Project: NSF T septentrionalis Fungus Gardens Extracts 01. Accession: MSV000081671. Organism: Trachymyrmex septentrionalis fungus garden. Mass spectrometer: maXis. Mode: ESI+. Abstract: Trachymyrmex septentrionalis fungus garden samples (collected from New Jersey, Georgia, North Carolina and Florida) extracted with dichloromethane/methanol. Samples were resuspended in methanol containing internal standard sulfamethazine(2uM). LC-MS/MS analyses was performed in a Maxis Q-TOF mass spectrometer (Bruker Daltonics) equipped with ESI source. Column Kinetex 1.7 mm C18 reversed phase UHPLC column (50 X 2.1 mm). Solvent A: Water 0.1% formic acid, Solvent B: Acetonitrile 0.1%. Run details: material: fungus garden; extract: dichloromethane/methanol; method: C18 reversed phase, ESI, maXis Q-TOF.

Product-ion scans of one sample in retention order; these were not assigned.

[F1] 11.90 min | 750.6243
277.191,81
321.170,67
471.237,66
488.394,93
704.814,66
747.495,71
747.637,69
747.748,65
748.574,184
750.633,999

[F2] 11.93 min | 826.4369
195.105,88
221.084,88
265.073,144
267.088,533
285.093,165
286.099,92
298.272,88
530.373,91
723.560,136
826.438,999

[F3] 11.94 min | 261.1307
201.087,117
237.136,27
261.131,999

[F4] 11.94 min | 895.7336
281.187,71
298.708,49
319.226,43
573.252,42
585.461,42
603.542,52
853.661,40
891.569,58
893.723,249
895.735,999

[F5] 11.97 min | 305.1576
208.093,90
215.882,74
218.093,75
219.172,117
303.137,162
305.157,999

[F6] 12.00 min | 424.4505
218.925,59
242.245,34
305.149,34
306.167,30
308.083,52
312.319,34
332.151,43
376.222,50
408.296,32
424.454,999

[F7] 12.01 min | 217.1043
177.119,136
187.125,182
203.143,54
217.107,999

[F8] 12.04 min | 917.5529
503.258,168
593.273,964
594.274,427
595.278,251
617.509,445
639.242,999
640.242,338
641.241,189
899.534,528
915.660,178

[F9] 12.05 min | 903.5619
221.084,267
531.235,272
591.266,999
592.264,445
606.286,857
883.522,531
885.540,274
901.548,865
901.729,318
903.552,764

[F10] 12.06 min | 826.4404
208.134,56
250.009,54
293.187,51
350.192,103
480.329,130
481.332,63
611.466,60
631.531,49
708.609,108
826.441,999

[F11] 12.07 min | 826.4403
261.989,61
262.262,80
278.133,87
322.126,78
351.199,97
391.276,62
480.336,248
610.468,141
708.617,86
826.444,999

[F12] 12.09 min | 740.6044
221.042,419
239.053,999
241.073,177
449.801,172
599.508,500
600.503,295
633.448,221
644.495,196
695.295,186
738.627,287

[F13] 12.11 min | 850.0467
275.129,103
508.115,89
566.319,85
583.248,85
733.447,91
734.491,174
807.996,999
809.003,277
846.629,580
847.636,450

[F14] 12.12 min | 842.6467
216.920,162
218.919,186
252.890,153
264.036,167
402.829,174
430.910,160
522.651,177
572.766,153
614.482,493
842.640,999

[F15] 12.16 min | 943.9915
300.294,116
327.078,93
375.953,94
491.735,102
682.633,999
683.636,152
684.630,112
688.609,158
688.641,128
943.994,188

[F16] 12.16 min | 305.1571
159.872,151
176.846,108
198.103,102
205.182,147
214.098,95
220.863,117
233.908,121
244.173,135
287.094,87
305.155,999

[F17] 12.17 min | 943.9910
300.290,269
575.498,168
613.607,183
680.646,200
682.633,877
683.633,478
684.633,247
688.618,186
688.655,227
943.992,999

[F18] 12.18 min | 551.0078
184.076,825
239.975,712
282.299,869
288.134,704
422.909,712
472.880,895
479.454,921
494.178,999
507.477,730
527.877,808

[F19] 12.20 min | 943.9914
250.936,93
358.307,125
625.301,83
633.909,81
682.641,194
683.628,154
686.094,76
692.992,70
742.310,92
943.995,999

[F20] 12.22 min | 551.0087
282.906,362
379.750,296
385.991,356
395.475,344
453.980,999
479.474,395
498.471,326
517.193,380
529.000,293
545.946,305

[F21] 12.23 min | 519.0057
339.969,339
368.968,502
395.484,778
424.487,542
426.813,327
433.475,451
442.482,881
451.492,999
461.755,318
480.487,345

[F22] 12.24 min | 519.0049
189.952,423
351.969,345
356.028,326
377.467,939
386.476,999
395.484,472
414.479,375
424.478,882
433.508,326
442.486,850

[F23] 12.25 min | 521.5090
214.916,461
341.982,332
386.478,999
395.482,878
429.904,397
433.944,430
442.484,836
451.488,875
468.183,343
498.491,591

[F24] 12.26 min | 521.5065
214.919,246
250.938,197
368.062,210
386.742,195
395.484,344
424.476,999
424.975,195
442.485,408
451.485,200
480.496,455

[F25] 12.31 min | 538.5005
166.942,681
308.005,670
378.807,568
407.688,624
424.483,732
433.489,783
451.528,778
458.108,596
472.832,624
498.479,999

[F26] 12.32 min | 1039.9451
230.888,140
476.794,164
915.953,150
975.967,164
977.950,410
978.954,216
995.944,145
1021.934,766
1022.952,142
1039.952,999

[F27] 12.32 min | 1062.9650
305.911,171
450.781,139
818.012,140
971.054,145
977.935,374
995.952,227
1005.958,142
1021.937,867
1039.952,999
1040.966,322

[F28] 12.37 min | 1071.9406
858.989,225
922.005,424
1011.893,999
1012.920,197
1013.910,536
1029.914,889
1031.911,227
1047.938,628
1048.940,293
1049.909,270

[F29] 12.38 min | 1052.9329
922.015,657
923.017,300
1011.906,999
1012.888,322
1013.896,356
1029.910,816
1031.943,300
1047.923,513
1048.923,323
1049.917,579

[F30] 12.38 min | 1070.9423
264.870,144
897.721,199
922.022,189
1011.906,999
1029.912,788
1030.932,156
1031.917,250
1047.919,922
1049.936,172
1066.983,192

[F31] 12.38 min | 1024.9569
530.784,149
922.009,309
983.926,413
1001.944,999
1002.954,241
1003.949,303
1005.961,432
1011.934,164
1013.936,158
1024.964,203

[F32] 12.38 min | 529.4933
266.906,619
347.847,584
419.351,689
424.981,999
433.485,584
442.479,981
450.853,602
480.493,724
489.501,602
493.901,520

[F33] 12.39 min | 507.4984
360.819,637
377.853,774
386.478,999
395.480,749
413.939,780
424.483,593
441.169,712
442.994,731
494.739,805
499.494,656

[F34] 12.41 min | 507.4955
172.861,476
360.833,428
368.970,623
392.473,372
395.483,999
418.731,387
424.474,852
442.513,675
453.252,391
498.482,358

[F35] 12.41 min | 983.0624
302.048,73
485.890,68
740.985,94
743.747,67
769.556,70
788.309,67
838.805,71
922.015,999
923.016,192
943.985,144

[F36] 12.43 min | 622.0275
187.894,97
267.868,121
288.893,101
326.003,100
347.185,94
442.488,106
509.743,162
512.891,105
518.709,114
622.031,999

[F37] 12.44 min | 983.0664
408.837,92
425.807,99
645.116,139
782.550,97
809.825,115
879.094,108
899.885,84
922.011,999
923.012,258
924.006,94

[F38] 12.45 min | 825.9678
347.095,110
560.737,115
652.730,101
665.519,108
693.955,105
695.743,103
740.444,104
768.672,96
822.017,212
825.969,999

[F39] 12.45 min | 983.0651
503.093,217
615.869,168
649.804,140
804.759,129
846.980,144
896.944,120
922.010,999
922.080,276
923.003,198
944.003,220

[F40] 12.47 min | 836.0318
410.916,138
423.111,152
606.615,166
638.244,177
674.636,127
696.315,175
699.906,154
808.003,999
809.018,234
836.024,493

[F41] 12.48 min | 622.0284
170.890,99
318.937,87
400.879,86
414.971,93
446.867,110
475.430,129
476.276,93
540.003,110
588.762,86
622.030,999

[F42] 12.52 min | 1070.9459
577.532,186
922.018,424
923.023,147
1011.899,999
1012.937,181
1013.922,241
1029.926,561
1031.921,179
1047.929,448
1067.958,171

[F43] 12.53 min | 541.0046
395.479,999
397.484,519
408.476,675
424.481,720
432.938,497
433.485,843
480.476,664
480.983,625
486.799,497
498.483,647

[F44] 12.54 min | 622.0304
311.148,101
334.953,107
388.776,97
405.288,136
409.957,101
463.372,151
476.296,131
492.235,100
540.020,159
622.028,999

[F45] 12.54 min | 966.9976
353.295,114
445.938,148
480.485,116
520.009,150
572.049,127
582.967,116
734.068,205
922.006,999
922.996,303
925.039,119

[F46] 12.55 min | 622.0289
228.970,133
288.936,117
400.802,119
414.673,115
426.954,112
489.715,127
493.679,165
540.001,201
558.038,185
622.031,999

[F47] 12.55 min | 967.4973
424.497,157
510.504,112
634.709,190
742.706,114
765.232,131
777.560,132
808.011,135
848.674,120
922.020,999
923.008,314

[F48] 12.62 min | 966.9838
504.434,189
658.105,211
781.644,160
784.667,133
825.489,135
921.997,999
923.031,357
924.045,135
948.971,142
958.453,133

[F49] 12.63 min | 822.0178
239.982,412
287.849,350
384.869,404
458.261,341
472.798,233
526.864,291
654.773,358
659.464,279
684.812,250
822.026,999

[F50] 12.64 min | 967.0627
224.929,168
317.392,145
358.372,145
408.007,149
424.975,191
489.996,253
664.268,189
773.166,183
789.981,185
922.003,999

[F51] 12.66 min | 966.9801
247.981,125
406.018,122
422.785,165
465.122,123
701.727,98
765.463,140
861.629,123
922.015,999
923.007,243
966.974,113

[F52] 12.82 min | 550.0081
312.928,575
347.144,608
353.968,758
356.087,724
357.292,749
362.834,599
366.892,633
413.865,766
498.489,999
543.943,608

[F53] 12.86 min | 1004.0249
456.852,81
507.992,79
520.492,74
729.849,58
739.978,73
804.564,55
922.006,186
943.992,999
944.979,248
946.011,78

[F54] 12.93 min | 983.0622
331.207,66
340.925,75
355.921,85
400.402,86
738.271,77
754.657,69
922.010,999
923.011,159
943.990,144
944.996,142

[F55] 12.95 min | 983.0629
359.030,106
413.935,148
720.681,129
749.940,106
837.758,105
915.900,117
922.027,999
923.016,198
923.045,181
944.005,225

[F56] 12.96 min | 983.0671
471.962,78
496.132,102
558.905,94
668.648,108
673.054,94
734.902,77
767.526,77
922.005,999
931.859,88
944.018,247

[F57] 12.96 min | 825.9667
496.809,67
497.139,78
510.993,77
514.000,82
521.887,71
577.977,66
659.624,69
677.586,62
691.021,75
825.968,999

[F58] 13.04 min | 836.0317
372.000,137
398.745,100
417.336,135
530.828,135
620.712,100
621.684,97
644.213,129
733.741,97
808.005,747
836.029,999

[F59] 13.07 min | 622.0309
222.857,100
344.766,123
352.953,132
393.960,98
394.027,129
415.936,85
455.968,87
480.444,92
492.733,82
622.027,999

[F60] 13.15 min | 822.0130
364.829,90
504.318,107
505.333,117
517.306,79
581.929,86
605.979,98
612.838,73
651.811,81
693.951,87
822.009,999

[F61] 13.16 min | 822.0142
227.929,999
425.890,437
464.007,478
480.481,521
520.858,453
538.685,571
575.826,445
576.951,470
689.973,453
816.698,604

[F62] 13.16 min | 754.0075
470.787,127
487.812,117
535.852,117
555.760,114
578.588,136
581.966,177
631.854,129
711.958,999
712.973,129
713.937,110

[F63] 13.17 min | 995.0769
447.866,186
480.466,163
657.673,97
660.664,134
716.914,153
766.531,111
771.652,99
922.018,999
923.020,173
955.989,99

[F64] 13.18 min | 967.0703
410.847,117
436.870,115
659.334,105
718.753,114
781.775,112
837.018,139
841.717,126
922.018,999
924.010,108
939.832,109

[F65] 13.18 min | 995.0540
396.907,266
440.397,127
477.464,143
649.632,102
690.742,123
748.759,131
758.685,94
815.765,168
922.013,999
923.118,111

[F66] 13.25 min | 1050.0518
411.932,146
481.831,140
922.016,999
1005.965,259
1006.008,208
1011.884,191
1029.927,181
1030.979,131
1031.907,136
1047.908,376

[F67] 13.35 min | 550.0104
222.963,427
299.054,483
300.061,516
339.225,370
345.010,999
375.989,765
377.456,467
424.479,838
497.993,741
545.958,580

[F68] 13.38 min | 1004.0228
256.056,97
351.891,156
485.797,83
498.503,115
656.840,81
922.077,100
943.919,113
943.984,999
944.977,182
945.871,89

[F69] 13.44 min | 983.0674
222.111,207
281.024,146
400.448,128
421.474,160
425.801,116
676.837,169
842.706,122
922.006,999
923.016,380
944.000,238

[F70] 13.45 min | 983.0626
539.829,71
566.875,68
714.593,72
760.705,97
784.827,63
869.548,99
922.010,999
922.684,65
923.029,207
943.993,156

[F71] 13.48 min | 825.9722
574.725,55
582.935,53
586.808,67
591.867,78
668.943,70
736.915,54
746.679,93
747.032,72
822.021,129
825.965,999

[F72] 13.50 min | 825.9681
330.933,161
381.071,77
417.018,100
490.837,88
550.335,86
654.783,127
707.650,90
822.007,97
823.014,111
825.971,999

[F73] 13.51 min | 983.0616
377.465,117
389.394,96
397.902,110
498.489,120
759.113,126
771.521,125
854.697,105
922.005,999
923.012,205
924.000,106

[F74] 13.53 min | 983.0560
376.440,83
439.950,93
441.923,124
597.631,105
618.801,80
673.816,81
829.775,89
922.005,999
923.005,83
944.026,157

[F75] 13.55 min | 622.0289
188.009,76
310.999,74
318.815,127
354.905,71
443.873,85
477.986,68
520.979,86
540.005,140
565.946,69
622.030,999

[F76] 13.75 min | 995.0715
446.950,153
512.968,83
602.927,83
712.711,110
722.802,130
766.887,89
820.862,85
880.617,88
922.015,999
922.999,177

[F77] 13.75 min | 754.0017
355.103,142
363.008,142
499.852,182
543.958,142
567.679,129
580.015,173
630.842,106
711.955,999
712.942,193
713.955,251

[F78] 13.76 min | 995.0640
372.989,159
385.455,137
425.875,155
459.876,126
661.746,164
804.636,137
815.687,163
855.016,159
880.878,143
922.009,999

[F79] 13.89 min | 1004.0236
216.131,107
347.997,137
391.048,139
442.472,99
614.472,169
650.649,109
742.212,105
922.006,140
943.981,999
944.985,200

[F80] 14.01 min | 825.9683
234.962,118
450.379,217
629.920,133
635.414,135
647.274,154
709.811,215
808.007,121
819.617,141
822.021,138
825.970,999

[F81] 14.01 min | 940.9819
330.949,963
423.081,535
424.478,621
451.485,692
480.474,649
510.357,671
702.765,649
721.779,635
772.027,635
901.997,999
